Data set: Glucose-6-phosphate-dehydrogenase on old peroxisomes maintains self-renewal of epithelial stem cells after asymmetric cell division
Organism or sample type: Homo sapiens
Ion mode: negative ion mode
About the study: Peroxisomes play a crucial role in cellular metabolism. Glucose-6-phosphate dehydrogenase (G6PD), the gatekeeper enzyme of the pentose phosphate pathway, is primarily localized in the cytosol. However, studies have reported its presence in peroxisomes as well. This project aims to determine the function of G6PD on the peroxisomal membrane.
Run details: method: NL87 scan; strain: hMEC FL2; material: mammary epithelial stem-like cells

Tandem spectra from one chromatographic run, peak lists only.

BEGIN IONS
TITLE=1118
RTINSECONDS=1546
918.800 100
896.000 100
846.800 100
830.400 100
797.700 99
787.500 100
777.500 100
771.000 99
764.600 100
755.700 100
754.600 100
751.800 99
748.100 99
739.200 100
722.800 100
719.100 99
715.200 99
708.700 100
END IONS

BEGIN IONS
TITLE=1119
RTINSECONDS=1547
911.500 99
881.100 99
878.700 100
874.900 100
864.700 99
862.100 100
832.800 100
831.600 99
812.700 100
785.800 99
766.800 100
763.300 100
742.900 100
730.000 99
717.500 100
713.500 99
704.500 100
700.900 100
END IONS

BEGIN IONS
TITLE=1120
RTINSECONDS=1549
895.700 92
893.200 93
890.800 100
889.500 92
879.200 92
850.900 92
846.200 93
843.700 93
839.800 93
829.800 92
823.400 92
816.900 92
761.000 92
754.600 92
732.000 92
715.400 92
711.500 92
705.100 92
END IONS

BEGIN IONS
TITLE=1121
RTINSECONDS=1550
910.400 99
904.000 99
841.900 99
829.000 99
825.300 99
815.100 99
812.600 99
798.600 99
788.600 98
785.800 99
782.200 99
775.800 100
763.100 99
760.300 99
746.600 99
743.900 99
733.800 99
726.200 99
END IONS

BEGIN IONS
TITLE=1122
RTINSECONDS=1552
918.500 99
885.600 99
876.700 99
873.000 100
869.100 99
860.100 99
856.500 99
846.000 99
829.600 100
790.200 100
781.200 100
773.700 100
764.800 99
751.900 100
744.400 99
734.300 100
719.000 100
717.900 99
END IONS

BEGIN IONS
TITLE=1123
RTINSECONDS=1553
900.200 99
873.800 99
867.500 100
858.500 99
857.300 100
850.900 99
844.600 99
838.300 99
825.600 99
779.100 99
765.400 99
743.600 100
742.500 100
726.000 99
719.700 100
717.100 99
709.500 100
703.300 99
END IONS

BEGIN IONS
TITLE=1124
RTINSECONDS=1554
909.500 85
908.500 86
899.600 86
881.900 86
832.700 85
816.200 85
810.000 85
790.000 85
777.400 86
768.900 100
767.000 85
758.000 85
751.700 85
744.100 86
734.100 86
717.700 85
710.200 85
708.800 86
END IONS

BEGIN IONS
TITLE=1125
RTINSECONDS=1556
906.600 90
883.800 91
857.300 90
847.300 90
818.100 91
801.700 90
796.800 100
792.600 90
781.600 90
775.100 91
768.700 91
756.100 91
752.200 90
743.400 91
732.300 90
715.900 90
710.600 90
709.500 90
END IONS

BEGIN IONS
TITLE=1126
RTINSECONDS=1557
914.700 99
881.900 99
865.400 99
859.100 99
842.600 99
833.600 99
812.500 99
809.800 100
784.400 99
783.300 99
750.400 99
734.000 99
724.000 100
718.700 99
717.600 99
711.400 99
707.600 99
701.100 99
END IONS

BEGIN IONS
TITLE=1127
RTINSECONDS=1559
900.100 99
883.500 100
867.100 100
854.500 100
838.100 99
834.200 100
825.200 100
824.200 99
821.600 99
817.800 99
805.200 100
792.400 99
782.300 100
775.900 100
772.300 100
742.000 100
739.500 99
710.200 100
END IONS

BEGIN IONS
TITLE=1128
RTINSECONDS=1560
911.800 92
895.400 91
891.500 91
884.000 98
876.200 91
842.400 91
825.500 100
816.900 92
813.300 91
803.000 92
800.400 91
796.900 91
793.000 92
776.600 92
764.000 92
751.200 92
733.600 91
708.900 96
END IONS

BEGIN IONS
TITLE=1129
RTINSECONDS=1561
916.300 98
896.200 98
889.700 99
879.800 98
873.300 99
841.500 98
840.500 99
835.100 98
834.000 98
824.000 98
804.900 98
783.800 98
781.300 98
758.300 100
751.900 98
741.800 98
729.000 99
708.900 98
END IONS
